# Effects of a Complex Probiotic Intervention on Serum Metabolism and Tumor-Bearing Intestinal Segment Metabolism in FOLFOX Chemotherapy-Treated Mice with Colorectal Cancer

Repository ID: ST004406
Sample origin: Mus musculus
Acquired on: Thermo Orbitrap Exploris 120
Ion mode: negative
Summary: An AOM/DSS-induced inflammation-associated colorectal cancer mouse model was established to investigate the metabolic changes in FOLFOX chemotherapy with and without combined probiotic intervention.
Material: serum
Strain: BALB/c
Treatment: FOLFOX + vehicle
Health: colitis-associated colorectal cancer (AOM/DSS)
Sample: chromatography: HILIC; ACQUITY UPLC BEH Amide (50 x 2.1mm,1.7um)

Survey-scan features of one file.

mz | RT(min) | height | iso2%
255.960 | 0.06 | 2.3e4 | -
139.014 | 0.07 | 2.3e4 | -
258.920 | 0.10 | 2.4e4 | -
364.842 | 0.10 | 2.1e4 | -
241.071 | 0.11 | 2.4e4 | -
327.179 | 0.11 | 2.2e4 | -
94.984 | 0.13 | 2.6e4 | -
146.962 | 0.15 | 3.7e4 | -
361.235 | 0.15 | 2.7e4 | -
507.778 | 0.15 | 2.3e4 | -
454.895 | 0.17 | 2.4e4 | -
248.972 | 0.19 | 2.3e5 | -
318.050 | 0.20 | 1.7e6 | -
353.825 | 0.20 | 1.3e6 | -
201.021 | 0.22 | 2.0e6 | -
473.282 | 0.22 | 2.0e6 | -
509.328 | 0.22 | 1.8e6 | -
321.209 | 0.22 | 1.7e6 | -
550.281 | 0.22 | 1.4e6 | -
73.029 | 0.22 | 1.3e6 | -
381.231 | 0.23 | 1.5e6 | -
173.990 | 0.23 | 8.3e5 | -
250.144 | 0.23 | 7.5e5 | -
323.167 | 0.24 | 1.6e6 | -
183.004 | 0.24 | 6.2e5 | -
495.312 | 0.24 | 5.8e5 | -
79.956 | 0.25 | 1.2e6 | -
249.006 | 0.26 | 1.5e6 | -
713.569 | 0.26 | 1.4e6 | -
257.138 | 0.27 | 1.9e6 | -
247.027 | 0.27 | 8.6e5 | -
192.980 | 0.27 | 7.6e5 | -
218.996 | 0.28 | 1.2e6 | -
804.583 | 0.31 | 1.1e6 | -
157.122 | 0.32 | 1.9e6 | -
865.639 | 0.33 | 1.3e6 | -
363.250 | 0.34 | 1.7e6 | -
1014.804 | 0.34 | 1.6e6 | -
1112.821 | 0.35 | 1.9e6 | -
361.235 | 0.35 | 1.6e6 | -
337.235 | 0.35 | 1.4e6 | -
1092.848 | 0.35 | 1.2e6 | -
581.453 | 0.36 | 1.6e6 | -
985.824 | 0.36 | 1.2e6 | -
625.444 | 0.37 | 1.5e6 | -
116.928 | 0.38 | 1.5e6 | -
465.303 | 0.38 | 9.3e5 | -
171.056 | 0.39 | 2.0e6 | -
215.001 | 0.39 | 1.8e6 | -
151.947 | 0.39 | 9.0e5 | -
88.004 | 0.41 | 1.1e6 | -
359.221 | 0.42 | 1.4e6 | -
98.170 | 0.42 | 1.2e6 | -
881.513 | 0.42 | 1.1e6 | -
99.008 | 0.42 | 7.5e5 | -
899.529 | 0.42 | 7.3e5 | -
211.133 | 0.42 | 6.9e5 | -
501.392 | 0.42 | 5.1e5 | -
429.299 | 0.42 | 4.8e5 | -
318.081 | 0.43 | 2.0e6 | -
346.168 | 0.43 | 1.4e6 | -
265.180 | 0.43 | 1.3e6 | -
915.559 | 0.43 | 5.9e5 | -
831.620 | 0.44 | 2.0e6 | -
211.058 | 0.44 | 1.8e6 | -
279.159 | 0.44 | 1.2e6 | -
916.653 | 0.44 | 1.2e6 | -
268.030 | 0.44 | 6.8e5 | -
910.614 | 0.44 | 5.7e5 | -
365.195 | 0.44 | 2.8e5 | -
865.640 | 0.45 | 1.9e6 | 30
819.550 | 0.45 | 1.6e6 | -
820.558 | 0.45 | 1.6e6 | -
187.133 | 0.45 | 1.3e6 | -
221.081 | 0.45 | 1.3e6 | -
789.511 | 0.45 | 1.2e6 | -
425.253 | 0.45 | 1.1e6 | -
155.107 | 0.45 | 7.8e5 | -
167.107 | 0.45 | 7.0e5 | -
443.173 | 0.45 | 6.4e5 | -
822.567 | 0.45 | 6.4e5 | -
555.439 | 0.45 | 5.4e5 | -
787.595 | 0.45 | 4.7e5 | -
144.045 | 0.45 | 4.0e5 | -
223.027 | 0.45 | 2.9e5 | -
763.593 | 0.46 | 1.9e6 | -
765.511 | 0.46 | 1.5e6 | -
251.127 | 0.46 | 1.2e6 | -
763.555 | 0.46 | 7.1e5 | -
863.626 | 0.46 | 6.3e5 | -
498.287 | 0.46 | 2.7e5 | -
201.024 | 0.46 | 2.2e5 | -
747.562 | 0.46 | 1.9e5 | -
781.483 | 0.47 | 1.8e6 | 87
286.958 | 0.47 | 1.4e6 | -
284.960 | 0.47 | 1.3e6 | -
267.945 | 0.47 | 1.2e6 | -
269.943 | 0.47 | 1.1e6 | -
242.048 | 0.47 | 8.7e5 | -
180.841 | 0.47 | 8.6e5 | -
160.842 | 0.47 | 8.4e5 | -
178.843 | 0.47 | 7.2e5 | -
142.916 | 0.47 | 6.4e5 | -
180.826 | 0.47 | 6.1e5 | -
140.918 | 0.47 | 5.8e5 | -
357.154 | 0.47 | 5.7e5 | -
887.542 | 0.47 | 5.3e5 | -
76.970 | 0.47 | 4.1e5 | -
162.840 | 0.47 | 4.0e5 | -
135.030 | 0.47 | 3.8e5 | -
295.151 | 0.47 | 3.6e5 | -
987.639 | 0.47 | 2.9e5 | -
222.764 | 0.47 | 2.7e5 | -
79.957 | 0.47 | 2.3e5 | -
900.540 | 0.47 | 2.3e5 | -
121.029 | 0.47 | 2.3e5 | -
836.477 | 0.48 | 2.0e6 | -
840.491 | 0.48 | 1.3e6 | -
900.630 | 0.48 | 1.2e6 | 48
884.477 | 0.48 | 1.0e6 | 107
182.824 | 0.48 | 1.0e6 | -
874.611 | 0.48 | 9.2e5 | -
197.042 | 0.48 | 6.7e5 | -
862.479 | 0.48 | 5.4e5 | -
860.478 | 0.48 | 4.6e5 | -
140.986 | 0.48 | 4.0e5 | -
897.454 | 0.48 | 3.7e5 | -
959.606 | 0.48 | 3.3e5 | -
529.424 | 0.48 | 3.1e5 | -
375.603 | 0.48 | 2.4e5 | -
788.597 | 0.48 | 2.3e5 | -
194.012 | 0.48 | 2.0e5 | -
912.508 | 0.49 | 9.3e5 | 87
888.507 | 0.49 | 8.3e5 | 100
311.221 | 0.49 | 7.3e5 | -
141.091 | 0.49 | 7.2e5 | -
764.596 | 0.49 | 7.1e5 | -
243.043 | 0.49 | 6.8e5 | -
924.627 | 0.49 | 5.0e5 | -
920.597 | 0.49 | 4.6e5 | -
219.174 | 0.49 | 4.2e5 | -
949.631 | 0.49 | 3.0e5 | -
169.849 | 0.49 | 3.0e5 | -
843.656 | 0.49 | 3.0e5 | -
224.762 | 0.49 | 2.3e5 | -
207.102 | 0.50 | 1.8e6 | -
253.143 | 0.50 | 1.6e6 | -
210.007 | 0.50 | 1.2e6 | -
155.001 | 0.50 | 1.0e6 | -
363.216 | 0.50 | 9.2e5 | -
789.609 | 0.50 | 8.9e5 | -
869.670 | 0.50 | 8.2e5 | -
445.140 | 0.50 | 8.1e5 | -
172.957 | 0.50 | 6.8e5 | -
849.589 | 0.50 | 6.6e5 | -
479.263 | 0.50 | 6.2e5 | -
208.064 | 0.50 | 4.3e5 | -
98.024 | 0.50 | 2.1e5 | -
189.003 | 0.52 | 1.8e6 | -
496.271 | 0.52 | 1.7e6 | -
821.563 | 0.52 | 1.3e6 | -
871.687 | 0.52 | 1.1e6 | -
217.002 | 0.52 | 9.0e5 | -
531.298 | 0.52 | 8.1e5 | -
846.576 | 0.52 | 6.6e5 | -
207.050 | 0.52 | 6.2e5 | -
792.574 | 0.52 | 6.2e5 | -
333.205 | 0.52 | 5.5e5 | -
926.602 | 0.52 | 3.8e5 | -
473.361 | 0.52 | 3.0e5 | -
178.050 | 0.52 | 2.9e5 | -
84.620 | 0.52 | 2.0e5 | -
315.252 | 0.53 | 1.1e6 | -
974.600 | 0.53 | 9.6e5 | -
946.565 | 0.53 | 7.0e5 | -
161.008 | 0.53 | 5.5e5 | -
156.990 | 0.53 | 5.4e5 | -
143.086 | 0.53 | 4.6e5 | -
99.178 | 0.54 | 1.8e6 | -
880.640 | 0.54 | 1.4e6 | -
874.593 | 0.54 | 1.1e6 | -
879.633 | 0.54 | 1.0e6 | -
164.034 | 0.54 | 4.7e5 | -
950.605 | 0.54 | 4.5e5 | -
317.097 | 0.54 | 4.1e5 | -
235.972 | 0.54 | 2.8e5 | -
96.942 | 0.54 | 2.0e5 | -
850.594 | 0.55 | 1.7e6 | -
906.614 | 0.55 | 1.7e6 | -
1022.591 | 0.55 | 1.6e6 | -
154.947 | 0.55 | 1.1e6 | -
147.029 | 0.55 | 1.0e6 | -
998.592 | 0.55 | 8.1e5 | -
948.628 | 0.55 | 6.0e5 | -
180.033 | 0.55 | 4.8e5 | -
97.040 | 0.55 | 3.2e5 | -
227.127 | 0.55 | 3.0e5 | -
132.996 | 0.55 | 2.1e5 | -
293.086 | 0.55 | 1.6e5 | -
888.571 | 0.56 | 1.4e6 | -
89.175 | 0.56 | 1.4e6 | -
831.603 | 0.56 | 1.1e6 | -
93.397 | 0.56 | 7.1e5 | -
89.286 | 0.56 | 6.7e5 | -
557.361 | 0.56 | 6.1e5 | -
96.735 | 0.56 | 4.2e5 | -
967.598 | 0.56 | 3.9e5 | -
283.253 | 0.56 | 2.4e5 | -
764.556 | 0.57 | 2.0e6 | -
788.557 | 0.57 | 1.9e6 | -
86.508 | 0.57 | 1.4e6 | -
994.559 | 0.57 | 8.7e5 | -
575.465 | 0.57 | 7.8e5 | -
85.836 | 0.57 | 7.7e5 | -
86.620 | 0.57 | 7.1e5 | -
917.579 | 0.57 | 7.1e5 | -
345.205 | 0.57 | 6.2e5 | -
798.540 | 0.57 | 6.1e5 | -
577.481 | 0.57 | 6.1e5 | -
939.567 | 0.57 | 5.3e5 | -
89.399 | 0.57 | 5.2e5 | -
843.548 | 0.58 | 1.8e6 | -
83.505 | 0.58 | 1.8e6 | -
93.509 | 0.58 | 1.7e6 | -
858.620 | 0.58 | 1.3e6 | -
862.555 | 0.58 | 1.1e6 | -
86.284 | 0.58 | 1.1e6 | -
810.505 | 0.58 | 8.7e5 | -
928.588 | 0.58 | 7.1e5 | -
838.556 | 0.58 | 6.9e5 | -
856.602 | 0.58 | 5.8e5 | -
86.396 | 0.58 | 5.6e5 | -
336.147 | 0.58 | 4.6e5 | -
175.097 | 0.58 | 2.1e5 | -
720.494 | 0.59 | 1.7e6 | -
732.493 | 0.59 | 1.5e6 | -
992.629 | 0.59 | 1.5e6 | -
964.598 | 0.59 | 1.4e6 | -
744.495 | 0.59 | 1.3e6 | -
988.597 | 0.59 | 1.3e6 | -
80.390 | 0.59 | 1.2e6 | -
83.170 | 0.59 | 1.0e6 | -
194.048 | 0.59 | 8.2e5 | -
529.329 | 0.59 | 6.5e5 | -
83.281 | 0.59 | 5.7e5 | -
86.732 | 0.59 | 4.0e5 | -
535.398 | 0.59 | 2.7e5 | -
551.465 | 0.59 | 2.7e5 | -
786.504 | 0.60 | 9.9e5 | -
93.621 | 0.60 | 8.9e5 | -
734.509 | 0.60 | 8.1e5 | -
87.838 | 0.60 | 7.7e5 | -
708.494 | 0.60 | 7.0e5 | -
718.478 | 0.60 | 6.1e5 | -
83.618 | 0.60 | 5.7e5 | -
1004.592 | 0.60 | 4.7e5 | -
87.949 | 0.60 | 4.6e5 | -
694.478 | 0.60 | 4.5e5 | -
886.613 | 0.60 | 4.2e5 | -
91.066 | 0.62 | 1.9e6 | -
817.677 | 0.62 | 9.2e5 | -
858.577 | 0.62 | 8.5e5 | -
801.569 | 0.62 | 6.8e5 | -
398.264 | 0.62 | 5.0e5 | -
397.330 | 0.62 | 4.4e5 | -
204.145 | 0.62 | 4.0e5 | -
799.557 | 0.63 | 1.1e6 | -
339.107 | 0.63 | 5.1e5 | -
201.112 | 0.63 | 4.4e5 | -
84.723 | 0.64 | 1.9e6 | -
85.171 | 0.64 | 1.4e6 | -
80.727 | 0.64 | 9.1e5 | -
84.834 | 0.64 | 8.3e5 | -
712.525 | 0.64 | 8.0e5 | -
696.492 | 0.64 | 7.1e5 | -
145.050 | 0.64 | 6.9e5 | -
77.836 | 0.64 | 6.6e5 | -
760.487 | 0.64 | 6.6e5 | -
85.282 | 0.64 | 6.0e5 | -
80.503 | 0.64 | 3.7e5 | -
166.050 | 0.64 | 2.9e5 | -
82.504 | 0.65 | 1.7e6 | -
463.341 | 0.65 | 1.5e6 | -
142.060 | 0.65 | 1.4e6 | -
239.128 | 0.65 | 1.4e6 | -
303.232 | 0.65 | 1.4e6 | -
770.565 | 0.65 | 1.3e6 | -
79.390 | 0.65 | 1.1e6 | -
188.071 | 0.65 | 1.1e6 | -
80.951 | 0.65 | 8.7e5 | -
285.206 | 0.65 | 8.3e5 | -
199.133 | 0.65 | 7.9e5 | -
266.138 | 0.65 | 7.5e5 | -
784.618 | 0.65 | 7.1e5 | -
125.035 | 0.65 | 6.9e5 | -
82.616 | 0.65 | 6.6e5 | -
252.159 | 0.65 | 6.6e5 | -
712.489 | 0.65 | 6.6e5 | -
509.237 | 0.65 | 6.5e5 | -
77.612 | 0.65 | 6.4e5 | -
862.572 | 0.65 | 6.3e5 | -
736.488 | 0.65 | 6.3e5 | -
855.499 | 0.65 | 6.0e5 | -
90.950 | 0.65 | 5.5e5 | -
147.011 | 0.65 | 5.3e5 | -
906.605 | 0.65 | 5.3e5 | -
686.510 | 0.65 | 5.0e5 | -
211.133 | 0.65 | 4.9e5 | -
183.102 | 0.65 | 4.8e5 | -
507.221 | 0.65 | 4.7e5 | -
180.015 | 0.65 | 4.5e5 | -
82.280 | 0.65 | 4.3e5 | -
250.144 | 0.65 | 3.8e5 | -
904.588 | 0.65 | 3.6e5 | -
199.169 | 0.65 | 3.6e5 | -
132.048 | 0.65 | 3.3e5 | -
161.008 | 0.65 | 3.2e5 | -
240.159 | 0.65 | 3.1e5 | -
254.174 | 0.65 | 3.1e5 | -
241.071 | 0.65 | 3.1e5 | -
228.159 | 0.65 | 3.0e5 | -
520.245 | 0.65 | 2.9e5 | -
521.418 | 0.65 | 2.9e5 | -
88.175 | 0.65 | 2.4e5 | -
221.066 | 0.65 | 1.9e5 | -
512.267 | 0.66 | 1.9e6 | -
117.019 | 0.66 | 1.9e6 | -
99.008 | 0.66 | 1.8e6 | -
253.216 | 0.66 | 1.5e6 | -
163.039 | 0.66 | 1.4e6 | -
75.008 | 0.66 | 1.4e6 | -
116.928 | 0.66 | 1.4e6 | -
151.039 | 0.66 | 1.3e6 | -
860.560 | 0.66 | 1.2e6 | -
119.016 | 0.66 | 1.1e6 | -
213.016 | 0.66 | 1.1e6 | -
377.232 | 0.66 | 1.1e6 | -
201.149 | 0.66 | 9.2e5 | -
226.144 | 0.66 | 8.1e5 | -
496.272 | 0.66 | 7.9e5 | -
145.014 | 0.66 | 7.8e5 | -
359.185 | 0.66 | 7.6e5 | -
211.096 | 0.66 | 6.8e5 | -
357.263 | 0.66 | 6.0e5 | -
185.117 | 0.66 | 6.0e5 | -
269.247 | 0.66 | 5.8e5 | -
309.278 | 0.66 | 5.3e5 | -
277.216 | 0.66 | 5.2e5 | -
325.183 | 0.66 | 5.0e5 | -
250.093 | 0.66 | 4.8e5 | -
119.034 | 0.66 | 4.7e5 | -
888.590 | 0.66 | 4.6e5 | -
834.581 | 0.66 | 4.5e5 | -
859.531 | 0.66 | 4.5e5 | -
233.029 | 0.66 | 4.4e5 | -
557.286 | 0.66 | 4.1e5 | -
447.167 | 0.66 | 4.0e5 | -
241.216 | 0.66 | 3.9e5 | -
212.001 | 0.66 | 3.9e5 | -
130.087 | 0.66 | 3.7e5 | -
162.055 | 0.66 | 3.6e5 | -
249.024 | 0.66 | 3.5e5 | -
147.044 | 0.66 | 3.4e5 | -
157.123 | 0.66 | 3.4e5 | -
154.036 | 0.66 | 3.1e5 | -
83.013 | 0.66 | 2.9e5 | -
214.144 | 0.66 | 2.6e5 | -
175.024 | 0.66 | 2.6e5 | -
88.004 | 0.66 | 2.5e5 | -
116.043 | 0.66 | 2.3e5 | -
305.247 | 0.66 | 2.2e5 | -
297.242 | 0.66 | 1.8e5 | -
101.060 | 0.67 | 1.9e6 | -
333.206 | 0.67 | 1.7e6 | -
946.561 | 0.67 | 1.2e6 | -
433.279 | 0.67 | 1.1e6 | -
157.086 | 0.67 | 1.1e6 | -
970.609 | 0.67 | 1.1e6 | -
239.077 | 0.67 | 9.7e5 | -
459.294 | 0.67 | 9.6e5 | -
948.575 | 0.67 | 7.4e5 | -
268.154 | 0.67 | 6.7e5 | -
795.546 | 0.67 | 6.3e5 | -
990.581 | 0.67 | 6.1e5 | -
956.632 | 0.67 | 6.1e5 | -
832.561 | 0.67 | 6.0e5 | -
214.057 | 0.67 | 6.0e5 | -
994.613 | 0.67 | 5.2e5 | -
954.612 | 0.67 | 4.8e5 | -
916.563 | 0.67 | 4.8e5 | -
349.237 | 0.67 | 4.6e5 | -
950.584 | 0.67 | 4.1e5 | -
125.060 | 0.67 | 4.1e5 | -
559.301 | 0.67 | 3.9e5 | -
975.592 | 0.67 | 3.3e5 | -
355.087 | 0.67 | 3.2e5 | -
389.268 | 0.67 | 3.1e5 | -
86.024 | 0.67 | 2.8e5 | -
311.167 | 0.67 | 2.7e5 | -
103.040 | 0.67 | 2.5e5 | -
